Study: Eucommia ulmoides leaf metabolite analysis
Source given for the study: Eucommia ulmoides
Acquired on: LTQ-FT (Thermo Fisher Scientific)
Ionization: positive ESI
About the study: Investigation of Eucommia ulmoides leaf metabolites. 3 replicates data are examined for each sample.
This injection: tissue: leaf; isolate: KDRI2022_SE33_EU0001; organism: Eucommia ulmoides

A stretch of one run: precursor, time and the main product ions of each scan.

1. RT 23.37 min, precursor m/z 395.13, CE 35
Masse 233.12 Int. 100; Masse 364.12 Int. 94; Masse 185.03 Int. 57; Masse 365.13 Int. 54; Masse 232.15 Int. 19; Masse 335.18 Int. 3

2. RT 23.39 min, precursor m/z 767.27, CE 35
Masse 395.15 Int. 100

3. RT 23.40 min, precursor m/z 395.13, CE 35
Masse 364.14 Int. 100; Masse 233.07 Int. 92; Masse 185.12 Int. 62; Masse 365.25 Int. 56; Masse 232.06 Int. 13; Masse 335.18 Int. 5

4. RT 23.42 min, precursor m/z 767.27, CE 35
Masse 395.13 Int. 100

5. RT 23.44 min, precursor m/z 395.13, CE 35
Masse 233.12 Int. 100; Masse 364.13 Int. 91; Masse 185.09 Int. 61; Masse 365.24 Int. 46; Masse 232.08 Int. 12

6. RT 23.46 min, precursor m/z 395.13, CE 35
Masse 233.05 Int. 100; Masse 364.17 Int. 83; Masse 185.05 Int. 58; Masse 365.21 Int. 50; Masse 232.11 Int. 12

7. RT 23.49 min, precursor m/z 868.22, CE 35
Masse 576.98 Int. 100; Masse 577.99 Int. 57; Masse 715.06 Int. 48; Masse 409.13 Int. 41; Masse 578.99 Int. 40; Masse 697.10 Int. 40; Masse 407.09 Int. 36; Masse 425.03 Int. 34; Masse 716.12 Int. 33; Masse 698.07 Int. 31; Masse 559.04 Int. 27; Masse 397.28 Int. 22; Masse 535.07 Int. 22; Masse 427.08 Int. 20; Masse 289.03 Int. 20; Masse 580.08 Int. 19; Masse 437.18 Int. 18; Masse 451.03 Int. 18

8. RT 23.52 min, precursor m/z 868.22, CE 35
Masse 576.99 Int. 100; Masse 578.05 Int. 62; Masse 409.11 Int. 43; Masse 698.08 Int. 41; Masse 579.08 Int. 40; Masse 716.16 Int. 37; Masse 715.06 Int. 36; Masse 407.06 Int. 34; Masse 425.07 Int. 33; Masse 697.06 Int. 33; Masse 397.02 Int. 27; Masse 559.03 Int. 25; Masse 580.09 Int. 24; Masse 437.09 Int. 20; Masse 450.92 Int. 20; Masse 427.11 Int. 19; Masse 517.17 Int. 18; Masse 408.10 Int. 18

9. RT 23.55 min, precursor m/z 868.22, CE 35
Masse 576.97 Int. 100; Masse 715.05 Int. 41; Masse 579.04 Int. 36; Masse 697.11 Int. 34; Masse 407.11 Int. 34; Masse 425.07 Int. 31; Masse 409.14 Int. 27; Masse 559.03 Int. 23; Masse 397.10 Int. 23; Masse 535.10 Int. 19; Masse 437.08 Int. 17; Masse 578.03 Int. 17; Masse 427.11 Int. 15; Masse 451.15 Int. 14; Masse 699.09 Int. 13; Masse 289.11 Int. 13; Masse 517.15 Int. 12; Masse 698.15 Int. 11

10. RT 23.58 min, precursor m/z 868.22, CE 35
Masse 576.99 Int. 100; Masse 697.10 Int. 41; Masse 715.09 Int. 39; Masse 409.15 Int. 39; Masse 578.97 Int. 38; Masse 425.01 Int. 31; Masse 407.12 Int. 30; Masse 578.00 Int. 24; Masse 559.05 Int. 23; Masse 397.04 Int. 21; Masse 437.07 Int. 20; Masse 427.07 Int. 20; Masse 716.17 Int. 19; Masse 535.06 Int. 19; Masse 451.05 Int. 16; Masse 698.14 Int. 16; Masse 517.10 Int. 15; Masse 699.14 Int. 14

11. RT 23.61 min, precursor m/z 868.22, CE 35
Masse 576.94 Int. 100; Masse 715.02 Int. 46; Masse 577.99 Int. 45; Masse 697.11 Int. 42; Masse 579.05 Int. 39; Masse 409.15 Int. 35; Masse 425.06 Int. 34; Masse 407.13 Int. 33; Masse 698.14 Int. 29; Masse 716.11 Int. 27; Masse 559.08 Int. 26; Masse 397.11 Int. 20; Masse 437.06 Int. 20; Masse 427.04 Int. 17; Masse 580.17 Int. 16; Masse 535.11 Int. 16; Masse 451.07 Int. 16; Masse 699.14 Int. 15

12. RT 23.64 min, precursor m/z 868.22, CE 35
Masse 576.98 Int. 100; Masse 577.97 Int. 84; Masse 698.11 Int. 52; Masse 409.11 Int. 45; Masse 716.08 Int. 44; Masse 425.02 Int. 39; Masse 579.00 Int. 39; Masse 715.06 Int. 38; Masse 697.07 Int. 37; Masse 407.09 Int. 36; Masse 580.09 Int. 35; Masse 700.17 Int. 24; Masse 410.11 Int. 23; Masse 408.17 Int. 22; Masse 559.16 Int. 22; Masse 427.04 Int. 21; Masse 426.12 Int. 20; Masse 560.12 Int. 20

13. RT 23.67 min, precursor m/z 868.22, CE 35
Masse 576.98 Int. 100; Masse 715.08 Int. 42; Masse 697.10 Int. 40; Masse 579.01 Int. 40; Masse 409.10 Int. 38; Masse 407.10 Int. 35; Masse 425.04 Int. 32; Masse 559.00 Int. 26; Masse 535.03 Int. 20; Masse 397.13 Int. 18; Masse 578.01 Int. 18; Masse 437.06 Int. 17; Masse 427.11 Int. 16; Masse 698.09 Int. 16; Masse 699.09 Int. 15; Masse 451.08 Int. 15; Masse 589.07 Int. 13; Masse 517.15 Int. 13

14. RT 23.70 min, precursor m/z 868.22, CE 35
Masse 576.97 Int. 100; Masse 715.07 Int. 51; Masse 697.10 Int. 45; Masse 579.02 Int. 39; Masse 409.16 Int. 39; Masse 425.03 Int. 33; Masse 407.14 Int. 32; Masse 559.04 Int. 23; Masse 578.01 Int. 22; Masse 427.10 Int. 20; Masse 450.98 Int. 19; Masse 397.14 Int. 18; Masse 437.05 Int. 17; Masse 535.07 Int. 17; Masse 699.10 Int. 17; Masse 517.19 Int. 15; Masse 289.10 Int. 15; Masse 698.07 Int. 14

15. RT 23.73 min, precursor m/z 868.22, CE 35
Masse 576.96 Int. 100; Masse 578.03 Int. 62; Masse 698.14 Int. 47; Masse 409.07 Int. 45; Masse 697.09 Int. 45; Masse 716.11 Int. 44; Masse 715.04 Int. 43; Masse 579.07 Int. 43; Masse 407.11 Int. 36; Masse 424.98 Int. 35; Masse 580.12 Int. 29; Masse 427.11 Int. 28; Masse 535.10 Int. 24; Masse 289.11 Int. 21; Masse 410.19 Int. 21; Masse 559.06 Int. 20; Masse 517.13 Int. 18; Masse 287.09 Int. 17

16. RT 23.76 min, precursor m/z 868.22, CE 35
Masse 577.01 Int. 100; Masse 409.13 Int. 46; Masse 697.17 Int. 43; Masse 715.03 Int. 40; Masse 578.04 Int. 39; Masse 579.03 Int. 38; Masse 424.95 Int. 35; Masse 407.09 Int. 34; Masse 698.13 Int. 26; Masse 397.16 Int. 24; Masse 559.08 Int. 22; Masse 716.16 Int. 19; Masse 427.09 Int. 19; Masse 437.04 Int. 18; Masse 289.07 Int. 17; Masse 517.17 Int. 15; Masse 580.05 Int. 15; Masse 699.12 Int. 13

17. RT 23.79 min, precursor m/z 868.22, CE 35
Masse 576.93 Int. 100; Masse 697.13 Int. 43; Masse 578.00 Int. 42; Masse 715.08 Int. 40; Masse 409.14 Int. 40; Masse 578.98 Int. 37; Masse 425.11 Int. 32; Masse 407.10 Int. 31; Masse 698.16 Int. 29; Masse 559.05 Int. 27; Masse 397.05 Int. 24; Masse 450.92 Int. 22; Masse 716.13 Int. 22; Masse 427.00 Int. 19; Masse 535.07 Int. 19; Masse 437.10 Int. 18; Masse 517.12 Int. 16; Masse 580.02 Int. 16

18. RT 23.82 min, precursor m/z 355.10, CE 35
Masse 163.02 Int. 100; Masse 145.05 Int. 4

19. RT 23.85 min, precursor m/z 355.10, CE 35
Masse 163.03 Int. 100; Masse 145.03 Int. 4

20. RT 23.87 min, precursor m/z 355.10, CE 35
Masse 163.05 Int. 100; Masse 145.09 Int. 4

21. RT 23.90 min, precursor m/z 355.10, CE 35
Masse 163.04 Int. 100; Masse 145.09 Int. 3

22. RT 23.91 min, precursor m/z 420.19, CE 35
Masse 294.89 Int. 100; Masse 259.00 Int. 41; Masse 270.82 Int. 26; Masse 276.86 Int. 20; Masse 252.81 Int. 17; Masse 216.95 Int. 17; Masse 240.89 Int. 14; Masse 145.10 Int. 14; Masse 163.03 Int. 12; Masse 205.13 Int. 11; Masse 223.07 Int. 7; Masse 235.00 Int. 5; Masse 133.08 Int. 5; Masse 402.83 Int. 5; Masse 258.39 Int. 5; Masse 288.05 Int. 5; Masse 187.14 Int. 4; Masse 127.03 Int. 4

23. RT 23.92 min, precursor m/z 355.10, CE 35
Masse 163.02 Int. 100; Masse 145.13 Int. 4

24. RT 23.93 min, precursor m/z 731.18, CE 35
Masse 377.12 Int. 100

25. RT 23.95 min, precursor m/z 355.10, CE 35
Masse 163.04 Int. 100; Masse 145.12 Int. 3

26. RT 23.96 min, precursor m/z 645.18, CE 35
Masse 392.99 Int. 100; Masse 613.37 Int. 58; Masse 627.44 Int. 56; Masse 374.45 Int. 48; Masse 547.68 Int. 48; Masse 566.92 Int. 43; Masse 395.16 Int. 37; Masse 530.37 Int. 36; Masse 597.04 Int. 36; Masse 453.13 Int. 36; Masse 628.75 Int. 27; Masse 465.11 Int. 23; Masse 507.24 Int. 23; Masse 541.01 Int. 22; Masse 331.28 Int. 21; Masse 445.62 Int. 20; Masse 584.93 Int. 19; Masse 484.44 Int. 19

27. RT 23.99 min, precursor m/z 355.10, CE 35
Masse 163.02 Int. 100; Masse 145.12 Int. 3

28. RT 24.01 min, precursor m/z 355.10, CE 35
Masse 163.04 Int. 100; Masse 145.04 Int. 3

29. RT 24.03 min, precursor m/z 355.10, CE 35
Masse 163.04 Int. 100; Masse 145.09 Int. 4

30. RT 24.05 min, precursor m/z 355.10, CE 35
Masse 163.05 Int. 100; Masse 145.10 Int. 4

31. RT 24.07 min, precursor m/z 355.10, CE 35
Masse 163.06 Int. 100; Masse 145.05 Int. 4

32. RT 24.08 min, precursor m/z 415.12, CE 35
Masse 275.09 Int. 100; Masse 397.30 Int. 82; Masse 258.24 Int. 75; Masse 254.21 Int. 47; Masse 146.14 Int. 30; Masse 253.08 Int. 24; Masse 317.17 Int. 21; Masse 313.20 Int. 16; Masse 175.21 Int. 15; Masse 301.37 Int. 13; Masse 383.25 Int. 12; Masse 366.60 Int. 11; Masse 365.09 Int. 10; Masse 130.40 Int. 9; Masse 327.25 Int. 8; Masse 238.15 Int. 7; Masse 280.13 Int. 6; Masse 379.10 Int. 5

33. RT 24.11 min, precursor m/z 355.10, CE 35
Masse 163.05 Int. 100; Masse 145.05 Int. 3

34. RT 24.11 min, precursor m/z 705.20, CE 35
Masse 645.22 Int. 100; Masse 493.34 Int. 43; Masse 543.58 Int. 32; Masse 483.13 Int. 28; Masse 391.34 Int. 24; Masse 245.13 Int. 22; Masse 411.12 Int. 18; Masse 291.01 Int. 17; Masse 446.94 Int. 10; Masse 539.34 Int. 10; Masse 273.21 Int. 9; Masse 335.34 Int. 9; Masse 452.74 Int. 6

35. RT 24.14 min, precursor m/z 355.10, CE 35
Masse 163.05 Int. 100; Masse 145.03 Int. 4

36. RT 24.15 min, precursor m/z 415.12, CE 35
Masse 258.13 Int. 100; Masse 275.15 Int. 98; Masse 254.24 Int. 65; Masse 253.17 Int. 64; Masse 130.10 Int. 59; Masse 146.12 Int. 54; Masse 370.84 Int. 38; Masse 397.22 Int. 33; Masse 327.06 Int. 32; Masse 383.53 Int. 28; Masse 279.08 Int. 22; Masse 282.08 Int. 18; Masse 387.31 Int. 18; Masse 325.33 Int. 15; Masse 317.49 Int. 13; Masse 264.76 Int. 10; Masse 235.32 Int. 10; Masse 355.19 Int. 9

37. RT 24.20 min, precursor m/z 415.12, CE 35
Masse 275.05 Int. 100; Masse 258.04 Int. 92; Masse 397.15 Int. 66; Masse 130.14 Int. 37; Masse 146.18 Int. 35; Masse 253.04 Int. 33; Masse 382.23 Int. 20; Masse 358.63 Int. 19; Masse 254.36 Int. 17; Masse 387.30 Int. 14; Masse 347.14 Int. 11; Masse 188.38 Int. 11; Masse 371.48 Int. 10; Masse 271.29 Int. 9; Masse 131.27 Int. 9; Masse 293.33 Int. 9; Masse 181.17 Int. 7; Masse 329.18 Int. 6

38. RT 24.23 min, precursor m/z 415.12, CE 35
Masse 275.20 Int. 100; Masse 258.05 Int. 83; Masse 253.29 Int. 38; Masse 146.08 Int. 24; Masse 387.47 Int. 21; Masse 397.34 Int. 19; Masse 130.13 Int. 16; Masse 230.31 Int. 9; Masse 327.03 Int. 7; Masse 254.19 Int. 7; Masse 309.46 Int. 5; Masse 301.31 Int. 5; Masse 233.10 Int. 5; Masse 267.96 Int. 5; Masse 369.23 Int. 5; Masse 178.30 Int. 5; Masse 295.18 Int. 4; Masse 175.18 Int. 4

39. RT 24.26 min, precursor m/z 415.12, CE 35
Masse 275.20 Int. 100; Masse 258.22 Int. 88; Masse 130.19 Int. 37; Masse 253.00 Int. 37; Masse 146.13 Int. 30; Masse 397.29 Int. 27; Masse 254.31 Int. 26; Masse 371.25 Int. 21; Masse 174.11 Int. 11; Masse 387.24 Int. 10; Masse 148.16 Int. 9; Masse 341.31 Int. 8; Masse 383.22 Int. 7; Masse 295.23 Int. 6; Masse 339.11 Int. 6; Masse 257.61 Int. 6; Masse 405.83 Int. 6; Masse 290.27 Int. 5

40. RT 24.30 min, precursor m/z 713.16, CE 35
Masse 303.06 Int. 100; Masse 465.03 Int. 49; Masse 550.97 Int. 14; Masse 345.10 Int. 8; Masse 533.20 Int. 7

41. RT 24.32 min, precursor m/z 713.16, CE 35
Masse 303.10 Int. 100; Masse 465.03 Int. 48; Masse 551.04 Int. 15; Masse 345.09 Int. 7; Masse 533.16 Int. 6

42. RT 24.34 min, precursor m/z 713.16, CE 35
Masse 303.08 Int. 100; Masse 465.06 Int. 50; Masse 551.00 Int. 13; Masse 345.08 Int. 8; Masse 533.05 Int. 6

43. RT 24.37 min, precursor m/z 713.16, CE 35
Masse 303.09 Int. 100; Masse 465.08 Int. 50; Masse 551.08 Int. 14; Masse 345.14 Int. 8; Masse 533.11 Int. 7

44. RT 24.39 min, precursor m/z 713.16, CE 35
Masse 303.10 Int. 100; Masse 465.06 Int. 51; Masse 550.99 Int. 14; Masse 345.12 Int. 8; Masse 533.06 Int. 6

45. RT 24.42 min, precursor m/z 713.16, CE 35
Masse 303.13 Int. 100; Masse 465.02 Int. 46; Masse 550.95 Int. 14; Masse 345.09 Int. 7; Masse 533.16 Int. 6

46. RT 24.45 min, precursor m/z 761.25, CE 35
Masse 553.37 Int. 100; Masse 717.19 Int. 54; Masse 554.24 Int. 34; Masse 599.21 Int. 30; Masse 743.26 Int. 25; Masse 472.78 Int. 20; Masse 472.03 Int. 18; Masse 699.23 Int. 12; Masse 503.14 Int. 10; Masse 604.29 Int. 9; Masse 583.51 Int. 8; Masse 621.41 Int. 8; Masse 559.01 Int. 8; Masse 407.12 Int. 7; Masse 502.10 Int. 7; Masse 588.79 Int. 7; Masse 525.00 Int. 7; Masse 678.82 Int. 6

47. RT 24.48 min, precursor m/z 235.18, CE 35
Masse 86.08 Int. 100; Masse 175.05 Int. 8

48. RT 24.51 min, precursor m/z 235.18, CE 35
Masse 86.09 Int. 100; Masse 175.14 Int. 7

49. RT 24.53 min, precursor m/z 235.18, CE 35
Masse 86.10 Int. 100; Masse 175.06 Int. 5

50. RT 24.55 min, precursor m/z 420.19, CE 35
Masse 295.06 Int. 100; Masse 223.06 Int. 47; Masse 258.86 Int. 47; Masse 270.79 Int. 34; Masse 402.63 Int. 29; Masse 240.98 Int. 21; Masse 294.37 Int. 18; Masse 252.98 Int. 13; Masse 258.13 Int. 11; Masse 205.09 Int. 7; Masse 240.19 Int. 7; Masse 133.10 Int. 7; Masse 288.10 Int. 6; Masse 277.08 Int. 4; Masse 150.07 Int. 4; Masse 217.15 Int. 4; Masse 235.11 Int. 4; Masse 145.11 Int. 3

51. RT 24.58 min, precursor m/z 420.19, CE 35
Masse 294.92 Int. 100; Masse 258.84 Int. 43; Masse 223.08 Int. 33; Masse 270.84 Int. 26; Masse 402.66 Int. 24; Masse 240.91 Int. 20; Masse 253.00 Int. 11; Masse 288.06 Int. 7; Masse 205.04 Int. 6; Masse 258.20 Int. 5; Masse 252.40 Int. 5; Masse 132.98 Int. 4; Masse 150.10 Int. 4; Masse 235.07 Int. 4; Masse 217.07 Int. 4; Masse 175.12 Int. 3; Masse 276.94 Int. 3

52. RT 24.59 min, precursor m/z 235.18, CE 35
Masse 86.09 Int. 100; Masse 175.12 Int. 4

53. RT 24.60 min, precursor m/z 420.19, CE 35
Masse 294.93 Int. 100; Masse 258.85 Int. 39; Masse 223.01 Int. 30; Masse 270.80 Int. 26; Masse 402.81 Int. 18; Masse 240.94 Int. 18; Masse 252.83 Int. 12; Masse 288.10 Int. 6; Masse 402.05 Int. 6; Masse 133.10 Int. 5; Masse 257.97 Int. 4; Masse 217.11 Int. 4; Masse 205.10 Int. 4; Masse 175.13 Int. 3; Masse 150.12 Int. 3; Masse 234.97 Int. 3; Masse 277.08 Int. 3

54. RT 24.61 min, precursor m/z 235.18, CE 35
Masse 86.08 Int. 100; Masse 175.03 Int. 4

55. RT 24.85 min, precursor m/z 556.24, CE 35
Masse 341.20 Int. 100; Masse 323.13 Int. 14; Masse 187.18 Int. 14; Masse 358.83 Int. 14; Masse 252.97 Int. 4; Masse 311.36 Int. 4

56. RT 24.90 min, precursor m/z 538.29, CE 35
Masse 328.05 Int. 100; Masse 209.14 Int. 96; Masse 520.34 Int. 62; Masse 227.15 Int. 59; Masse 371.27 Int. 24; Masse 521.24 Int. 20; Masse 508.22 Int. 19; Masse 438.30 Int. 17; Masse 295.25 Int. 11; Masse 255.93 Int. 11; Masse 346.15 Int. 10; Masse 358.04 Int. 10; Masse 323.23 Int. 10; Masse 515.96 Int. 9; Masse 174.60 Int. 8; Masse 341.37 Int. 8; Masse 388.98 Int. 8; Masse 513.52 Int. 8

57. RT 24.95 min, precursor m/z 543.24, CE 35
Masse 411.21 Int. 100; Masse 335.08 Int. 75; Masse 333.10 Int. 63; Masse 459.21 Int. 13; Masse 487.19 Int. 11; Masse 525.26 Int. 8; Masse 275.12 Int. 8; Masse 412.30 Int. 5

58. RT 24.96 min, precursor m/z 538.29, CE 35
Masse 209.20 Int. 100; Masse 227.06 Int. 34; Masse 341.08 Int. 20; Masse 295.01 Int. 12; Masse 371.11 Int. 12; Masse 191.18 Int. 11; Masse 503.14 Int. 11; Masse 323.06 Int. 9; Masse 388.85 Int. 8; Masse 520.27 Int. 8; Masse 259.03 Int. 7; Masse 173.23 Int. 6; Masse 167.14 Int. 6

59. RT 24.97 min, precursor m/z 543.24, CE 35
Masse 411.26 Int. 100; Masse 335.12 Int. 75; Masse 333.17 Int. 63; Masse 487.26 Int. 12; Masse 459.19 Int. 12; Masse 275.18 Int. 8; Masse 525.24 Int. 8; Masse 412.24 Int. 5

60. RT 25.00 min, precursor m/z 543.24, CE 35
Masse 411.21 Int. 100; Masse 335.10 Int. 84; Masse 333.19 Int. 70; Masse 487.20 Int. 13; Masse 275.12 Int. 10; Masse 459.27 Int. 10; Masse 525.33 Int. 10; Masse 412.23 Int. 6

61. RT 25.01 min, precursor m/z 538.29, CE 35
Masse 209.20 Int. 100; Masse 227.04 Int. 43; Masse 503.29 Int. 12; Masse 341.32 Int. 12; Masse 323.22 Int. 10; Masse 520.43 Int. 9; Masse 371.09 Int. 9; Masse 191.24 Int. 6; Masse 340.72 Int. 6; Masse 294.91 Int. 5; Masse 173.16 Int. 4; Masse 389.00 Int. 4; Masse 521.27 Int. 4; Masse 352.85 Int. 4; Masse 502.67 Int. 3; Masse 388.31 Int. 3; Masse 358.93 Int. 3; Masse 258.99 Int. 3

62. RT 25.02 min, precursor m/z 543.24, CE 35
Masse 411.24 Int. 100; Masse 335.12 Int. 73; Masse 333.11 Int. 58; Masse 487.23 Int. 11; Masse 459.20 Int. 10; Masse 525.25 Int. 8; Masse 275.12 Int. 8; Masse 412.32 Int. 4

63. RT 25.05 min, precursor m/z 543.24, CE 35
Masse 411.21 Int. 100; Masse 335.10 Int. 78; Masse 333.17 Int. 67; Masse 487.17 Int. 12; Masse 459.22 Int. 10; Masse 525.25 Int. 10; Masse 275.19 Int. 9; Masse 412.19 Int. 6

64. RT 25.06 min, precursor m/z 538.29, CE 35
Masse 209.25 Int. 100; Masse 227.13 Int. 27; Masse 341.05 Int. 16; Masse 371.03 Int. 13; Masse 323.12 Int. 9; Masse 520.71 Int. 9; Masse 191.20 Int. 7; Masse 173.28 Int. 6; Masse 294.99 Int. 6; Masse 503.18 Int. 5; Masse 167.27 Int. 5; Masse 258.81 Int. 4

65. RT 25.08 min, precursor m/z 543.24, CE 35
Masse 411.26 Int. 100; Masse 335.11 Int. 77; Masse 333.12 Int. 66; Masse 459.19 Int. 12; Masse 487.22 Int. 10; Masse 275.19 Int. 10; Masse 525.30 Int. 9; Masse 412.35 Int. 4

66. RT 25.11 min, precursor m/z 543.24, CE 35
Masse 411.24 Int. 100; Masse 335.09 Int. 76; Masse 333.09 Int. 60; Masse 487.21 Int. 10; Masse 459.17 Int. 10; Masse 275.13 Int. 9; Masse 525.26 Int. 8; Masse 412.35 Int. 3

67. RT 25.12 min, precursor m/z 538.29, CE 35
Masse 494.22 Int. 100; Masse 373.13 Int. 80; Masse 520.13 Int. 69; Masse 392.37 Int. 50; Masse 478.15 Int. 31; Masse 472.12 Int. 27; Masse 510.08 Int. 27; Masse 467.78 Int. 25; Masse 234.05 Int. 24; Masse 376.38 Int. 24; Masse 209.09 Int. 20; Masse 488.66 Int. 19; Masse 391.25 Int. 18; Masse 426.75 Int. 15; Masse 443.98 Int. 15; Masse 417.08 Int. 15; Masse 395.99 Int. 15; Masse 236.32 Int. 15

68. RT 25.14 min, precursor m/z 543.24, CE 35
Masse 411.26 Int. 100; Masse 335.12 Int. 77; Masse 333.09 Int. 59; Masse 459.31 Int. 11; Masse 487.22 Int. 11; Masse 525.29 Int. 10; Masse 275.19 Int. 10; Masse 412.30 Int. 4; Masse 317.08 Int. 3

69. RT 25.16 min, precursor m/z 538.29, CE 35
Masse 373.21 Int. 100; Masse 520.23 Int. 74; Masse 494.22 Int. 65; Masse 520.94 Int. 43; Masse 510.35 Int. 21; Masse 392.21 Int. 20; Masse 472.24 Int. 19; Masse 518.25 Int. 18; Masse 448.30 Int. 18; Masse 279.27 Int. 18; Masse 476.52 Int. 17; Masse 466.38 Int. 13; Masse 479.13 Int. 12; Masse 360.63 Int. 12; Masse 209.14 Int. 11; Masse 503.37 Int. 11; Masse 391.07 Int. 10; Masse 288.31 Int. 10

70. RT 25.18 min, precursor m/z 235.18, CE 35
Masse 86.08 Int. 100

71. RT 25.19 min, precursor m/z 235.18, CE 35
Masse 86.10 Int. 100

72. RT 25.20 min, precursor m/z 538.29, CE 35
Masse 373.20 Int. 100; Masse 494.21 Int. 72; Masse 520.36 Int. 70; Masse 432.46 Int. 17; Masse 529.84 Int. 17; Masse 346.19 Int. 15; Masse 510.28 Int. 15; Masse 390.08 Int. 14; Masse 492.10 Int. 13; Masse 521.42 Int. 13; Masse 411.32 Int. 13; Masse 376.22 Int. 10; Masse 405.85 Int. 10; Masse 476.45 Int. 10; Masse 317.92 Int. 10; Masse 417.09 Int. 10; Masse 360.74 Int. 9; Masse 368.04 Int. 9

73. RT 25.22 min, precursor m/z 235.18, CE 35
Masse 86.08 Int. 100

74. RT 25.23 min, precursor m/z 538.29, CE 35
Masse 494.17 Int. 100; Masse 520.30 Int. 82; Masse 373.11 Int. 48; Masse 521.56 Int. 36; Masse 368.31 Int. 31; Masse 510.75 Int. 29; Masse 492.36 Int. 24; Masse 530.12 Int. 18; Masse 526.69 Int. 18; Masse 283.03 Int. 17; Masse 294.19 Int. 16; Masse 480.93 Int. 16; Masse 434.48 Int. 14; Masse 457.25 Int. 13; Masse 467.98 Int. 11; Masse 502.27 Int. 10; Masse 303.24 Int. 10; Masse 393.22 Int. 10
